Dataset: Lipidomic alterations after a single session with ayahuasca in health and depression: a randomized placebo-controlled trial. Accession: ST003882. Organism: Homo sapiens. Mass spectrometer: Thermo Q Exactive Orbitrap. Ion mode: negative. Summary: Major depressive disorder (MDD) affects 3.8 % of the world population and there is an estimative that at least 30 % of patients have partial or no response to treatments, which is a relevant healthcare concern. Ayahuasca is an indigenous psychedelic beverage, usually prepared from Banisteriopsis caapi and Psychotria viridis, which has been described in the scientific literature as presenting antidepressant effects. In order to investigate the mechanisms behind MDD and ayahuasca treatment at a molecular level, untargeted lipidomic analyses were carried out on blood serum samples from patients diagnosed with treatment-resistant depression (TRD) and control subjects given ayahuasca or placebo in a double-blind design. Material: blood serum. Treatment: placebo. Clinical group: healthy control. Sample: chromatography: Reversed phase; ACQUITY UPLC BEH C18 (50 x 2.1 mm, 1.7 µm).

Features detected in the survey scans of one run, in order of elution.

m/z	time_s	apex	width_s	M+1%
127.9965	806	2.2e5	21	-
257.0518	806	1.9e5	14	-
159.9787	806	1.8e5	4	-
468.3065	806	1.7e5	9	-
519.0309	807	4.6e5	9	-
502.9881	807	3.6e5	12	-
189.9795	807	3.4e5	21	-
758.9574	807	2.9e5	6	-
764.9749	807	2.5e5	12	-
352.9180	807	2.1e5	9	-
595.0177	807	1.5e5	4	-
472.9687	808	4.5e5	11	-
732.9459	808	3.9e5	9	-
618.9771	808	3.7e5	7	-
814.9450	808	3.3e5	9	-
236.9713	808	3.1e5	27	-
773.9765	808	2.6e5	15	-
652.9304	808	2.0e5	4	-
712.9616	808	1.9e5	7	-
144.1110	808	1.7e5	6	-
173.0035	808	1.7e5	4	-
241.0565	808	1.5e5	8	-
748.9199	809	4.3e5	10	-
542.9916	809	3.9e5	16	-
830.9218	809	3.9e5	6	-
431.2285	809	3.8e5	15	-
535.9550	809	3.2e5	7	-
188.0050	809	3.1e5	15	-
502.0280	809	3.1e5	15	-
421.0506	809	2.1e5	12	-
227.1290	809	1.9e5	17	-
868.6052	809	1.8e5	9	-
285.0331	809	1.7e5	13	-
387.2024	809	3.0e5	12	-
275.1503	809	1.8e5	14	-
536.9742	810	4.5e5	11	-
459.0010	810	4.3e5	11	-
363.0073	810	3.6e5	14	-
425.0402	810	2.9e5	14	-
379.9884	810	2.6e5	9	-
583.0293	810	2.2e5	15	-
212.1290	810	2.1e5	4	-
630.9584	810	2.1e5	12	-
226.1448	810	1.9e5	4	-
433.2080	810	1.8e5	19	-
531.2808	810	1.7e5	12	-
756.9956	811	4.7e5	9	59
451.2104	811	2.6e5	12	-
659.5496	811	2.4e5	12	-
536.2712	811	2.1e5	12	-
353.1369	811	1.9e5	8	-
234.1579	811	1.6e5	4	-
335.1265	811	1.4e5	5	-
423.1791	812	3.3e5	4	-
427.2336	812	3.2e5	2	-
365.1371	812	3.0e5	15	-
459.2600	812	2.7e5	14	-
467.2054	812	2.4e5	3	-
389.1817	812	2.4e5	15	-
475.2546	812	2.4e5	9	-
489.2705	812	2.3e5	5	-
301.1655	812	2.3e5	7	-
517.3016	812	2.2e5	4	-
375.1661	812	2.2e5	9	-
317.1967	812	1.9e5	14	-
371.2073	812	1.9e5	12	-
140.9732	812	1.5e5	9	-
287.1138	812	1.5e5	7	-
202.9969	812	4.3e5	14	-
245.1030	812	2.2e5	9	-
534.9850	812	1.9e5	6	-
389.2181	812	1.6e5	16	-
376.9872	813	3.6e5	12	-
457.2804	813	1.9e5	6	-
447.2601	813	1.7e5	8	-
271.1915	813	1.6e5	10	-
185.0277	813	1.5e5	13	-
255.1236	813	1.5e5	15	-
382.9817	813	1.5e5	6	-
283.1548	813	1.1e5	12	-
217.0215	814	2.9e5	7	-
779.9936	814	2.0e5	14	-
218.0427	814	1.3e5	10	-
150.9887	815	1.6e5	9	-
141.0551	815	1.5e5	7	-
363.2026	815	1.5e5	6	-
361.2233	815	1.3e5	11	-
589.3587	815	1.2e5	6	-
538.2861	815	1.1e5	4	-
229.0447	816	2.7e5	10	-
457.2438	816	1.5e5	4	-
503.2861	816	1.4e5	7	-
301.1290	816	1.1e5	12	-
387.1662	817	1.7e5	12	-
188.0102	817	1.4e5	7	-
572.9433	817	1.1e5	6	-
239.1287	817	2.4e5	15	-
197.9630	817	2.2e5	21	-
357.1559	817	1.4e5	6	-
226.1451	817	1.2e5	7	-
168.9993	817	1.1e5	7	-
359.0839	817	1.1e5	5	-
343.1761	818	2.0e5	8	-
159.1025	818	1.8e5	21	-
429.2125	818	1.8e5	10	-
113.0608	818	1.7e5	13	-
436.1822	818	1.4e5	5	-
347.1711	818	1.4e5	9	-
215.1651	818	1.2e5	15	-
264.9460	819	4.2e5	20	-
136.8629	819	4.1e5	10	-
318.0367	819	3.5e5	31	-
234.1578	819	1.7e5	5	-
230.0279	819	1.3e5	6	-
225.1492	819	1.2e5	4	-
385.1865	819	1.2e5	11	-
447.2233	819	1.0e5	5	-
216.9825	820	1.6e5	7	-
327.1450	820	1.4e5	7	-
224.0230	820	9.4e4	11	-
434.9327	820	9.0e4	7	-
159.0148	820	8.4e4	6	-
141.0111	821	3.6e5	7	-
125.9000	821	2.5e5	14	-
257.0519	821	2.0e5	6	-
606.9857	821	1.6e5	5	-
627.0180	821	1.5e5	7	-
217.0906	822	3.7e5	5	-
241.1809	822	1.7e5	11	-
141.0228	823	3.4e5	15	-
141.0618	823	1.6e5	7	-
204.0000	823	4.1e5	4	-
473.2751	823	3.7e5	3	-
247.0134	823	2.3e5	19	-
367.0290	823	1.6e5	8	-
519.2804	823	1.5e5	7	-
140.9729	823	1.4e5	10	-
309.0317	823	1.2e5	6	-
287.1135	823	1.1e5	6	-
174.0018	824	3.1e5	6	-
516.9227	825	1.8e5	4	-
440.9372	825	1.3e5	6	-
352.9170	826	3.4e5	4	-
358.9342	826	3.4e5	4	-
434.9197	826	3.2e5	4	-
282.9482	826	2.2e5	6	-
171.0274	826	1.2e5	9	-
260.9538	826	1.1e5	4	-
200.9451	826	4.3e5	7	-
178.9631	826	3.6e5	6	-
117.0193	826	3.1e5	6	-
113.0245	826	1.0e5	12	-
225.7957	826	1.0e5	13	-
103.0400	826	9.5e4	13	-
148.9700	827	2.5e5	13	-
147.9629	827	1.3e5	16	-
261.1343	827	1.0e5	8	-
149.0606	827	9.3e4	7	-
178.9505	828	1.8e5	5	-
169.1232	828	7.7e4	7	-
201.9967	828	8.5e4	4	-
221.8002	830	1.6e5	6	-
294.1792	830	8.5e4	12	-
146.9706	831	7.8e4	6	-
240.0590	835	1.1e5	12	-
